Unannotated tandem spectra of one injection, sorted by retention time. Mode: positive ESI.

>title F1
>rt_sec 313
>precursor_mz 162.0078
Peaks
154.955   46%
152.963   38%
145.956   46%
145.074   87%
142.983   34%
138.033   26%
137.025   33%
135.098   32%
133.979   49%
131.051   39%
122.019   76%
120.927   29%
120.022   38%
106.961   100%
105.072   35%
104.007   44%
101.951   41%
99.956   23%
98.961   29%
97.992   36%
97.960   96%
88.955   36%
85.958   36%

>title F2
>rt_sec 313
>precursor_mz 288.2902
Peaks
277.908   37%
262.898   31%
260.940   29%
254.877   31%
252.961   39%
246.942   46%
242.952   39%
238.958   30%
236.933   34%
234.938   34%
231.940   44%
230.926   100%
226.933   37%
224.905   26%
218.947   21%
216.916   38%
212.901   44%
202.916   32%
201.909   31%
201.088   35%
198.887   49%
195.940   47%
188.923   29%
185.920   36%
184.944   39%
180.915   41%
178.934   31%
177.897   29%
170.034   35%
167.034   23%
162.933   36%
152.948   36%
147.069   26%
143.993   45%
113.989   40%
106.090   46%

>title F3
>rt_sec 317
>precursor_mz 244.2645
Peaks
239.933   100%
235.940   36%
221.926   61%
218.952   29%
216.925   30%
212.919   29%
202.935   31%
201.995   39%
195.907   33%
175.029   32%
169.919   15%
167.938   45%
166.926   48%
156.915   59%
154.901   60%
143.998   25%
141.078   22%
117.934   40%
116.931   42%
114.953   30%
101.948   45%
87.970   39%

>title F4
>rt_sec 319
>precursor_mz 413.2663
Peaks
407.456   31%
388.893   57%
372.874   30%
371.837   40%
370.888   39%
369.890   36%
368.879   28%
365.368   38%
354.885   50%
353.873   43%
352.872   62%
350.882   35%
349.372   28%
334.865   100%
317.850   46%
316.849   54%
315.863   32%
314.853   28%
312.874   30%
310.918   31%
303.879   29%
302.025   36%
298.872   30%
295.924   35%
282.853   38%
280.872   37%
276.927   30%
274.881   28%
269.911   28%
268.889   44%
242.069   37%
193.076   29%
183.181   51%
171.081   33%
169.072   36%
119.087   34%

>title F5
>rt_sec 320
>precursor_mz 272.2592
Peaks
270.182   21%
269.921   19%
252.866   20%
250.943   20%
232.860   21%
229.914   24%
228.931   29%
222.939   19%
220.938   29%
220.903   19%
212.919   19%
210.957   30%
207.067   18%
201.925   30%
199.098   25%
191.944   24%
184.077   26%
183.961   19%
179.918   25%
162.929   17%
160.068   39%
159.070   100%
158.929   41%
155.921   27%
149.057   20%
145.106   22%
144.926   17%
133.979   27%
130.932   24%
120.951   18%
119.091   23%
118.932   20%
117.994   22%
113.045   28%
110.069   17%
107.087   21%

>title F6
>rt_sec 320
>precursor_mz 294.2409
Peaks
291.086   11%
279.303   27%
261.986   45%
252.907   42%
251.913   100%
250.253   36%
244.901   37%
240.955   33%
234.902   45%
231.922   49%
230.929   36%
226.897   33%
224.899   52%
222.943   53%
214.913   39%
213.887   44%
212.927   43%
206.891   99%
204.925   52%
202.924   41%
198.997   21%
197.101   37%
186.926   36%
158.926   47%
157.995   36%
154.023   21%
151.014   41%
137.069   33%
136.011   45%
134.946   47%
129.103   25%
117.998   47%
99.984   20%
98.981   41%

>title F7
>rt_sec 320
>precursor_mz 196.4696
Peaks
193.004   10%
189.944   12%
180.950   12%
175.968   18%
174.973   78%
171.029   17%
170.968   19%
165.136   15%
162.970   22%
158.972   9%
158.158   4%
156.964   100%
156.934   14%
154.985   16%
153.949   16%
152.954   32%
140.953   17%
139.950   11%
138.951   55%
135.045   8%
134.942   34%
132.003   18%
126.964   18%
121.106   12%
119.074   18%
116.978   16%
113.999   17%
111.987   17%
110.012   18%

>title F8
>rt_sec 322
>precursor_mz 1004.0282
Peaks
951.401   6%
945.004   48%
944.104   10%
943.992   100%
909.588   10%
904.631   14%
874.580   29%
866.674   31%
864.637   24%
862.631   21%
856.009   21%
854.659   21%
821.640   32%
775.705   25%
753.757   25%
701.678   21%
589.345   11%
585.303   23%
547.223   21%
430.738   10%
388.236   16%
300.137   23%
295.117   26%
200.144   30%
107.966   39%

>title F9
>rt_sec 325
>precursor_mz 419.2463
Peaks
417.369   43%
410.797   43%
377.407   40%
366.873   100%
348.870   39%
344.306   51%
343.881   56%
340.865   40%
339.874   59%
338.912   42%
338.862   51%
335.172   55%
319.908   70%
318.863   42%
312.836   47%
306.894   69%
300.885   50%
297.869   44%
292.906   41%
291.874   40%
289.896   46%
275.895   46%
261.944   42%
257.885   54%
254.908   41%
244.914   40%
237.063   53%
233.112   42%
232.932   44%
216.006   44%
211.041   40%
200.045   45%
188.914   49%
175.978   39%
175.121   46%
124.992   46%

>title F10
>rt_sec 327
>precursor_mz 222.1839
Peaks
214.922   29%
200.950   29%
194.947   16%
194.900   21%
192.993   20%
180.947   31%
178.998   28%
177.980   22%
177.004   24%
176.982   31%
174.987   28%
174.961   23%
170.965   30%
168.969   22%
164.952   20%
162.936   24%
160.968   28%
158.969   87%
157.103   23%
156.974   19%
152.954   19%
149.028   30%
146.996   24%
141.956   24%
140.960   100%
138.970   37%
136.946   25%
135.944   19%
134.945   88%
123.970   21%
122.951   50%
120.962   37%
116.935   29%
109.102   34%
107.047   22%
101.949   30%

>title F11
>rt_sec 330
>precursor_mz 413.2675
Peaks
387.848   45%
372.876   55%
371.882   55%
370.887   90%
368.884   80%
365.368   51%
363.146   46%
359.880   43%
358.342   54%
356.874   45%
352.879   100%
346.844   57%
341.159   50%
336.863   56%
334.858   44%
332.868   88%
330.901   55%
328.040   46%
326.837   56%
316.849   77%
314.844   52%
313.857   44%
311.896   45%
310.915   49%
309.059   49%
307.204   52%
294.902   52%
292.903   50%
284.869   60%
268.002   44%
265.272   44%
263.873   57%
258.896   44%
135.003   44%
120.088   50%
103.011   72%

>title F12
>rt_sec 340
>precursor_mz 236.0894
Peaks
233.049   50%
227.062   24%
209.013   26%
200.948   26%
198.921   29%
195.197   27%
194.926   31%
194.904   32%
193.946   31%
193.045   24%
192.932   33%
191.944   65%
190.049   23%
182.936   29%
182.915   27%
181.934   26%
173.938   32%
170.964   23%
170.028   26%
164.927   51%
163.054   32%
158.917   29%
155.005   25%
144.070   33%
140.985   28%
140.051   32%
137.023   26%
136.990   23%
135.079   100%
132.955   23%
124.992   23%
123.039   32%
111.050   31%
110.975   44%
107.090   53%
98.975   26%

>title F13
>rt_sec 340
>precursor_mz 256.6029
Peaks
252.959   32%
240.940   41%
237.944   39%
236.964   29%
236.084   34%
235.947   57%
234.940   56%
231.928   32%
222.925   34%
213.922   58%
209.964   30%
198.918   54%
192.081   37%
181.084   38%
178.057   34%
172.064   30%
169.052   63%
160.045   39%
158.925   50%
155.003   48%
153.934   32%
151.051   32%
150.043   31%
145.046   38%
143.000   29%
140.987   45%
139.029   34%
135.082   100%
131.044   36%
122.021   41%
119.086   89%
116.991   40%
107.086   76%
104.066   34%
101.953   29%
98.975   43%

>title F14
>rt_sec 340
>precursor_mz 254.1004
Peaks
241.020   36%
239.937   41%
237.947   42%
236.956   29%
234.943   57%
230.936   48%
229.923   51%
223.148   31%
221.928   46%
221.030   33%
217.059   29%
216.927   35%
214.910   32%
214.073   32%
212.919   30%
210.920   38%
209.955   40%
209.051   35%
209.033   33%
204.951   51%
198.924   33%
194.911   48%
190.952   31%
186.928   29%
185.898   33%
178.059   42%
177.007   35%
158.930   51%
136.995   28%
135.079   100%
129.038   43%
119.088   72%
117.997   35%
111.073   31%
110.981   40%
103.054   46%

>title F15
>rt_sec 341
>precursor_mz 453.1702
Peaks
453.170   100%
450.348   39%
437.238   34%
388.758   38%
375.855   48%
371.964   46%
364.391   56%
360.394   47%
350.940   35%
350.859   34%
350.061   47%
340.215   35%
330.914   44%
330.843   33%
329.899   48%
322.905   35%
319.079   35%
317.865   34%
299.172   35%
296.873   44%
292.892   43%
290.886   41%
288.876   43%
286.847   39%
268.181   56%
268.002   42%
264.925   40%
237.152   49%
234.899   36%
230.110   45%
218.934   40%
184.074   35%
178.963   35%
171.000   36%
156.077   41%
119.087   47%

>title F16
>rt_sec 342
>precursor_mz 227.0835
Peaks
225.108   38%
201.927   18%
200.949   70%
194.927   63%
192.965   41%
186.966   34%
184.972   41%
183.955   40%
182.939   33%
181.928   51%
180.950   31%
174.934   45%
171.938   34%
171.091   16%
168.935   36%
166.941   18%
164.926   42%
162.008   39%
161.980   49%
160.978   47%
158.972   32%
158.050   24%
154.953   24%
145.994   34%
145.008   37%
143.998   33%
140.988   27%
140.960   28%
130.978   51%
127.009   43%
120.927   44%
118.969   36%
115.965   28%
110.979   39%
105.070   38%
101.949   100%

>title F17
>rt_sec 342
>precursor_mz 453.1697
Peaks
453.175   55%
434.878   46%
433.186   44%
431.362   59%
429.838   43%
428.846   39%
414.840   44%
414.281   50%
413.860   43%
404.228   39%
388.899   41%
385.364   51%
378.843   42%
371.872   38%
370.876   44%
370.392   57%
366.854   61%
365.878   43%
361.866   58%
360.153   43%
359.032   36%
353.188   42%
352.869   39%
348.870   48%
343.235   43%
334.851   38%
322.827   50%
321.387   49%
320.838   46%
233.042   39%
186.121   39%
146.992   41%
137.081   50%
119.097   46%
107.084   39%
100.995   100%

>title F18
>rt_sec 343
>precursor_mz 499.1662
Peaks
471.171   46%
464.724   39%
453.153   66%
447.809   39%
438.204   62%
437.196   100%
431.308   37%
424.847   34%
420.335   61%
418.163   35%
410.837   47%
410.365   45%
392.057   40%
386.939   36%
381.314   41%
343.427   30%
343.335   31%
331.857   50%
326.912   42%
277.074   33%
265.077   35%
260.066   37%
259.065   41%
254.886   36%
253.085   41%
221.054   41%
193.040   39%
189.040   30%
185.016   34%
184.069   45%
171.112   37%
161.011   51%
133.086   39%
124.988   87%
120.968   47%
104.107   48%

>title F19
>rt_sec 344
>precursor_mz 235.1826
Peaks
232.854   40%
230.933   48%
222.117   32%
218.942   36%
212.916   25%
208.904   32%
207.864   40%
200.945   100%
200.923   83%
198.916   65%
196.911   36%
194.916   68%
185.907   45%
183.028   48%
182.934   51%
177.905   28%
176.940   38%
175.032   33%
168.935   45%
165.896   38%
164.960   44%
161.965   71%
156.974   30%
156.919   51%
155.923   52%
146.922   58%
143.087   40%
135.101   40%
134.946   46%
128.986   25%
124.992   27%
118.937   46%
108.961   50%
107.082   33%
105.076   57%
98.005   36%

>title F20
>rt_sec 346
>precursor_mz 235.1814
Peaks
232.942   38%
230.935   35%
216.930   100%
212.939   29%
202.941   16%
201.097   32%
200.919   30%
198.917   88%
191.941   38%
188.977   31%
187.942   33%
183.947   38%
182.931   42%
176.895   45%
175.912   33%
174.953   42%
170.925   45%
169.930   25%
168.928   28%
164.924   33%
162.099   19%
161.965   35%
161.026   8%
160.913   28%
156.924   37%
118.930   30%
116.927   36%
110.974   36%
107.082   26%

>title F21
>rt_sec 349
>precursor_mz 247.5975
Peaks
240.934   15%
229.941   17%
209.048   31%
207.936   16%
200.946   30%
192.942   17%
190.933   14%
188.914   17%
187.928   19%
186.059   14%
182.934   26%
172.066   17%
171.035   28%
169.054   19%
166.940   17%
164.931   16%
155.007   17%
148.994   18%
148.123   15%
147.042   14%
143.003   24%
142.047   17%
142.013   17%
141.989   20%
140.986   40%
140.047   16%
135.082   100%
134.032   21%
133.071   18%
128.983   24%
124.034   18%
110.974   23%
107.087   54%
105.072   18%
98.982   17%
96.995   18%

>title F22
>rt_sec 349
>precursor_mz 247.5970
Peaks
215.897   21%
207.924   20%
191.946   22%
185.012   18%
184.953   18%
183.947   20%
173.932   21%
172.958   19%
169.052   19%
166.939   17%
164.079   24%
164.020   22%
158.994   29%
156.046   19%
155.003   31%
154.052   22%
150.040   23%
145.927   19%
143.945   18%
143.005   18%
142.045   21%
140.049   19%
138.031   18%
136.088   19%
135.117   19%
135.081   100%
134.032   41%
131.039   17%
131.003   21%
124.993   46%
123.040   23%
110.976   37%
110.949   20%
107.087   85%
97.992   18%
95.084   20%

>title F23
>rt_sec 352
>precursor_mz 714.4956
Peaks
650.077   11%
648.733   12%
638.775   12%
625.013   12%
621.713   10%
621.143   12%
617.775   10%
613.035   10%
600.437   11%
598.225   13%
585.857   14%
558.773   11%
557.320   12%
537.734   11%
503.768   15%
469.192   14%
447.843   12%
444.249   14%
414.281   11%
413.273   11%
372.064   10%
322.274   17%
304.132   15%
301.299   13%
301.151   10%
300.288   20%
295.178   11%
283.287   28%
282.278   100%
280.899   12%
252.262   22%
237.161   10%
211.204   11%
184.074   12%
177.113   15%
135.054   12%

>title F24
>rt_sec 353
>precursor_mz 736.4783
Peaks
736.471   13%
705.785   12%
689.386   18%
659.253   15%
655.706   16%
651.128   12%
625.212   18%
622.706   13%
621.247   14%
620.270   16%
611.735   14%
610.741   13%
589.065   11%
575.427   23%
558.801   11%
556.761   11%
518.032   13%
491.263   10%
459.039   12%
455.206   10%
454.263   10%
453.810   18%
441.828   16%
438.284   12%
438.199   30%
437.343   12%
437.197   100%
414.265   16%
376.909   13%
366.156   14%
334.913   10%
325.177   14%
322.274   24%
311.117   14%
249.165   13%
217.077   14%

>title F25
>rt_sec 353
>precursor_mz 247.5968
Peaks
233.039   19%
231.050   23%
221.978   25%
210.967   18%
209.051   18%
204.933   26%
200.948   39%
191.946   19%
182.935   23%
177.919   25%
172.066   24%
169.054   19%
161.006   18%
160.050   20%
147.924   21%
146.066   22%
142.044   20%
141.035   44%
140.987   17%
138.036   17%
135.078   39%
129.035   20%
128.986   18%
124.037   17%
122.026   19%
121.001   18%
120.092   22%
120.027   19%
112.989   19%
110.977   30%
108.090   21%
107.084   100%
102.967   22%
98.980   22%
97.968   20%
92.054   21%

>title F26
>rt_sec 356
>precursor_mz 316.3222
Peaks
316.320   100%
312.895   12%
299.329   13%
298.314   30%
295.921   10%
292.902   11%
286.901   13%
281.910   14%
279.919   11%
277.729   11%
267.914   16%
266.908   15%
260.872   15%
254.880   11%
254.286   11%
250.949   9%
243.902   9%
237.140   10%
235.070   10%
234.896   15%
231.892   10%
229.073   17%
226.017   9%
215.876   14%
213.887   9%
212.922   15%
207.910   11%
204.879   11%
198.896   9%
185.077   10%
180.950   14%
176.996   12%
162.939   14%
156.891   10%
135.077   12%
106.084   22%

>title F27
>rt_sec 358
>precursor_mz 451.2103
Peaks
451.214   100%
447.022   10%
428.840   9%
423.187   11%
411.838   9%
406.929   11%
405.866   9%
384.847   12%
372.213   9%
372.144   9%
357.871   10%
354.375   15%
350.877   16%
341.233   10%
330.861   9%
330.770   17%
321.376   10%
313.829   11%
312.888   12%
308.301   12%
305.960   10%
303.127   11%
302.846   10%
300.864   11%
293.164   9%
290.011   10%
259.928   12%
235.891   11%
235.064   11%
221.092   11%
211.139   10%
174.138   12%
170.059   10%
157.098   12%
110.073   11%
104.107   9%

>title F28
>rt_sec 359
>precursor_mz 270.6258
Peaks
268.885   45%
255.144   45%
254.281   46%
253.953   54%
242.920   71%
238.915   48%
233.054   51%
232.942   57%
232.080   45%
224.884   53%
221.942   87%
220.968   50%
214.913   71%
210.963   49%
209.942   59%
195.921   58%
195.147   71%
194.925   100%
189.939   54%
188.917   50%
186.915   65%
184.077   45%
178.057   48%
174.989   45%
174.911   81%
160.043   57%
157.081   68%
155.005   47%
140.972   96%
135.085   53%
134.025   61%
124.048   59%
107.089   48%
101.992   49%
101.947   46%
91.054   55%

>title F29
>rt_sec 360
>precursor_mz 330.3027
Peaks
322.094   39%
315.838   36%
308.898   45%
308.385   51%
305.136   45%
300.913   42%
299.902   100%
294.925   46%
290.897   79%
282.947   42%
281.907   46%
272.889   55%
271.286   38%
264.265   38%
261.149   37%
259.056   46%
256.917   48%
254.877   48%
250.917   39%
250.080   37%
246.923   45%
243.148   47%
236.870   45%
235.946   38%
235.018   45%
232.896   48%
230.962   47%
230.932   46%
211.096   50%
210.976   42%
184.928   36%
184.071   40%
180.180   37%
154.941   55%
130.089   41%
123.116   38%

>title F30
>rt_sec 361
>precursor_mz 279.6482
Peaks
262.937   48%
261.242   32%
254.953   32%
253.924   38%
240.104   85%
235.903   34%
234.919   32%
228.925   31%
218.919   32%
217.074   43%
213.922   31%
212.933   44%
210.969   37%
208.022   29%
205.929   44%
203.089   32%
200.933   33%
198.941   36%
195.108   38%
192.960   33%
184.074   100%
183.907   36%
181.033   29%
179.003   41%
178.014   45%
166.068   36%
158.038   36%
153.051   29%
152.953   30%
148.916   34%
147.115   32%
139.033   40%
130.025   40%
124.999   42%
112.992   52%
91.999   41%

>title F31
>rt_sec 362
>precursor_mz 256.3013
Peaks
256.303   100%
252.955   35%
250.980   34%
250.943   48%
236.935   34%
235.941   42%
234.946   65%
231.949   32%
217.928   36%
216.930   64%
212.918   35%
210.957   33%
201.944   37%
200.975   33%
199.922   39%
198.920   39%
196.902   36%
191.935   41%
185.917   43%
176.903   34%
175.915   30%
173.938   46%
172.962   31%
158.931   30%
154.942   34%
145.905   42%
140.917   43%
138.968   34%
136.932   71%
135.082   46%
123.932   39%
123.081   33%
119.087   39%
118.922   54%
102.922   39%
97.990   34%

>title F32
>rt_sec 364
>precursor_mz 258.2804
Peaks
254.874   16%
248.938   20%
248.838   18%
242.955   15%
237.956   21%
236.946   100%
233.902   24%
233.148   16%
223.921   16%
219.937   16%
219.916   20%
218.937   45%
217.926   20%
216.929   28%
214.949   15%
214.921   15%
212.922   18%
210.928   15%
201.944   21%
200.925   41%
198.913   16%
196.914   21%
194.908   15%
191.935   16%
191.068   21%
182.922   25%
181.896   18%
180.014   17%
176.948   20%
166.946   16%
140.912   17%
133.976   19%
132.916   21%
112.986   18%
110.974   14%
107.087   14%

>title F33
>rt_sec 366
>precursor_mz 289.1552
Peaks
267.914   32%
263.886   34%
258.912   50%
246.942   37%
238.960   69%
233.899   37%
232.932   32%
230.929   46%
221.930   42%
219.931   43%
214.930   33%
212.924   42%
210.963   35%
210.914   53%
202.916   35%
200.944   33%
198.001   34%
192.957   34%
184.076   100%
180.957   36%
175.063   35%
162.946   34%
159.075   39%
155.896   34%
154.943   34%
153.022   33%
140.920   34%
136.932   90%
132.930   33%
130.087   32%
126.008   43%
124.998   37%
119.933   37%
105.110   41%
91.060   54%
90.973   39%

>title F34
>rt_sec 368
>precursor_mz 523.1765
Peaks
521.367   35%
481.148   22%
480.446   25%
478.306   23%
444.854   31%
443.801   30%
440.858   28%
438.809   36%
426.847   23%
424.175   23%
418.855   31%
414.257   22%
399.831   22%
388.836   30%
386.888   22%
386.477   44%
374.305   26%
366.900   25%
361.366   22%
342.237   33%
337.855   27%
337.266   34%
325.202   32%
321.219   25%
314.895   34%
306.291   22%
302.880   25%
299.093   36%
256.889   22%
238.183   37%
210.088   26%
210.004   25%
208.002   26%
184.073   100%
136.992   35%
104.103   22%

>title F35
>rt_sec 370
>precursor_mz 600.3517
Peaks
568.762   23%
551.313   20%
548.341   19%
518.308   19%
517.305   29%
516.316   57%
489.298   20%
469.123   31%
465.213   19%
465.016   21%
463.472   20%
450.323   20%
440.031   21%
438.842   26%
403.036   19%
402.274   20%
388.903   24%
370.890   22%
300.078   19%
276.068   35%
266.288   19%
242.937   24%
226.948   20%
224.118   21%
220.042   28%
206.100   36%
189.097   23%
188.092   100%
171.084   21%
170.085   30%
155.945   20%
152.069   57%
140.075   21%
124.079   30%
122.060   32%
110.058   27%

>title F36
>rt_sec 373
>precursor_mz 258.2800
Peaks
254.978   17%
254.896   17%
252.952   14%
242.943   13%
239.931   19%
236.950   74%
235.937   25%
234.945   27%
230.941   13%
221.930   21%
218.939   15%
216.930   28%
213.916   20%
212.921   13%
210.928   18%
208.933   19%
206.921   15%
201.956   22%
200.926   100%
200.003   14%
199.921   19%
198.917   49%
194.911   12%
191.946   21%
179.905   25%
176.924   20%
173.930   26%
158.919   15%
147.066   12%
142.158   19%
140.920   12%
137.062   18%
136.930   23%
124.992   16%
115.967   14%
97.990   21%

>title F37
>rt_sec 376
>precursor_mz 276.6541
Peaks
271.939   51%
271.129   40%
260.907   44%
259.931   55%
252.955   39%
252.911   45%
243.096   100%
242.906   46%
241.937   44%
240.939   39%
239.934   39%
234.092   39%
226.948   40%
226.020   74%
225.088   46%
219.936   45%
210.967   39%
207.996   40%
206.976   41%
200.905   39%
198.961   46%
197.059   46%
194.936   76%
192.943   46%
186.991   39%
184.078   89%
170.969   45%
170.920   45%
162.944   47%
158.045   47%
154.945   40%
136.039   41%
134.945   45%
121.025   45%
112.989   69%
104.108   76%

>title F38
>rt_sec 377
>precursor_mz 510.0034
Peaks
508.359   80%
492.265   56%
490.972   56%
489.738   54%
480.297   45%
479.286   43%
478.798   46%
478.344   46%
475.223   54%
472.695   43%
462.256   44%
459.257   68%
452.323   48%
451.988   51%
417.475   52%
406.901   46%
405.093   58%
397.835   64%
394.259   61%
392.282   44%
376.843   77%
373.285   57%
371.868   44%
368.880   43%
364.304   48%
363.180   51%
354.875   50%
288.119   51%
276.162   65%
261.200   44%
248.170   48%
223.076   63%
184.079   50%
159.085   45%
133.084   67%
104.107   100%

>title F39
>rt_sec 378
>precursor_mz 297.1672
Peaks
277.154   33%
277.112   27%
276.940   28%
270.922   29%
267.920   31%
258.268   45%
256.003   29%
250.953   28%
248.939   29%
239.247   28%
236.895   31%
234.892   29%
232.928   52%
226.014   29%
222.951   43%
222.017   27%
214.919   70%
212.954   32%
212.920   52%
194.997   31%
192.957   27%
186.923   28%
184.075   100%
170.926   32%
163.078   35%
163.017   28%
162.944   28%
158.930   29%
152.041   36%
149.033   29%
136.932   34%
123.116   27%
112.989   59%
107.091   26%
104.109   28%

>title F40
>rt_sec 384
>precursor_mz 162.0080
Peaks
158.975   42%
156.959   33%
152.948   36%
149.121   100%
145.070   49%
144.079   48%
138.956   32%
135.104   49%
134.943   40%
122.946   44%
120.920   45%
116.953   14%
116.046   37%
101.955   56%
96.078   19%

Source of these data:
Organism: Homo sapiens
Acquired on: maXis
Preparation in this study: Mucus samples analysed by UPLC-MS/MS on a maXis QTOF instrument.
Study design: Mucus samples from cystic fibrosis patients (paired lung and sinus), non-CF sinusitis patients and healthy controls were profiled by LC-MS/MS. The design allows comparing sample site (lung vs sinus) within patients.
Sample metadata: material: sinus mucus
Data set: CF sinusitis samples
